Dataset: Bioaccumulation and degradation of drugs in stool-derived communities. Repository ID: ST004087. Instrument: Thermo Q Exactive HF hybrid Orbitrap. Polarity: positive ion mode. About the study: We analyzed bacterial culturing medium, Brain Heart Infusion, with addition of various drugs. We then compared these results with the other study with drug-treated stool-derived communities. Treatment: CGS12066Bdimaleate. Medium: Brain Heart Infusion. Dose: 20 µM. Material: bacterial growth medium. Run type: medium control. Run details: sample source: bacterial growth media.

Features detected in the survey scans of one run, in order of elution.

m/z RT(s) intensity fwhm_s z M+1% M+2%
105.070 55 7.8e5 8 - - -
539.180 55 5.6e5 4 - - -
337.096 55 4.7e5 6 - - -
538.197 55 6.1e5 5 - - -
216.077 55 3.7e5 8 - - -
282.120 55 1.9e6 6 1 13 -
153.063 55 4.1e5 3 - - -
487.259 55 3.6e5 7 - - -
210.115 56 1.4e6 4 - - -
215.070 56 9.9e5 4 - - -
351.143 56 8.9e5 4 - - -
342.075 56 7.6e5 6 - - -
245.092 56 7.4e5 3 - - -
199.087 56 6.9e5 9 - - -
283.109 56 6.3e5 11 - - -
266.052 56 5.2e5 4 - - -
209.118 56 4.1e5 4 - - -
381.153 56 3.7e5 4 - - -
201.991 56 1.0e6 5 - - -
238.119 56 8.6e5 6 - - -
249.135 56 8.2e5 7 - - -
193.088 56 4.6e5 4 - - -
168.066 56 4.3e5 5 - - -
383.102 56 3.5e5 5 - - -
204.087 57 3.7e6 7 1 10 -
116.071 57 3.5e6 7 - - -
294.118 57 2.8e6 8 - - -
365.159 57 7.4e5 4 - - -
144.081 57 4.7e5 7 - - -
516.164 57 4.7e5 3 - - -
285.017 57 6.6e5 4 - - -
483.243 57 5.1e5 4 - - -
164.071 57 4.9e5 6 - - -
202.107 57 8.2e5 5 - - -
192.088 57 7.8e5 5 - - -
129.066 57 7.7e5 6 - - -
187.080 57 5.6e5 6 - - -
326.044 57 5.6e5 4 - - -
175.123 57 5.0e5 5 - - -
205.127 57 3.8e5 4 - - -
182.081 58 2.7e6 7 1 11 -
226.069 58 2.2e6 7 - - -
258.074 58 6.4e5 4 - - -
315.064 58 1.1e6 4 - - -
515.180 58 8.6e5 4 - - -
162.076 58 6.8e5 3 - - -
223.144 58 5.9e5 7 - - -
485.277 58 5.2e5 6 - - -
493.148 58 3.8e5 3 - - -
337.176 58 3.3e5 9 - - -
98.512 59 2.0e6 10 - - -
204.123 59 3.5e6 6 - - -
190.107 59 3.0e6 6 - - -
265.001 59 9.3e5 3 - - -
306.027 59 3.8e5 5 - - -
209.165 59 1.6e6 13 - - -
505.275 59 1.1e6 7 1 31 -
85.040 59 1.0e6 6 - - -
231.990 59 9.1e5 4 - - -
151.042 59 8.4e5 4 - - -
144.102 59 7.7e5 7 - - -
60.537 59 7.4e5 9 - - -
413.266 59 6.2e5 10 - - -
60.538 59 5.4e5 9 - - -
265.118 59 4.9e5 13 - - -
270.095 59 4.7e5 8 - - -
393.154 59 3.4e5 9 - - -
258.153 59 3.4e5 10 - - -
197.129 60 2.6e6 11 - - -
154.990 60 1.9e6 8 - - -
398.065 60 1.5e6 5 1 23 14
287.208 60 1.3e6 11 1 22 -
205.064 60 1.2e6 6 - - -
414.096 60 1.2e6 4 1 19 -
249.124 60 8.6e5 8 - - -
163.087 60 8.4e5 9 - - -
269.150 60 7.9e5 7 - - -
371.054 60 7.3e5 4 - - -
291.994 60 6.9e5 5 - - -
399.164 60 6.7e5 4 - - -
133.032 60 6.0e5 4 - - -
345.038 60 5.8e5 4 - - -
483.293 60 5.8e5 7 - - -
455.123 60 5.4e5 6 - - -
233.059 60 5.3e5 6 - - -
100.040 60 4.8e5 4 - - -
144.138 60 4.0e5 11 - - -
374.229 60 3.9e5 15 - - -
401.276 60 3.3e5 6 - - -
129.102 60 2.2e6 5 - - -
280.106 60 2.1e6 10 1 14 -
357.038 60 1.8e6 5 1 17 -
386.065 60 1.1e6 4 - - -
165.102 60 6.4e5 24 - - -
373.245 60 5.6e5 7 - - -
413.112 60 5.4e5 4 - - -
268.118 60 5.2e5 6 - - -
164.074 60 4.9e5 4 - - -
273.017 60 4.7e5 6 - - -
375.261 60 4.5e5 8 - - -
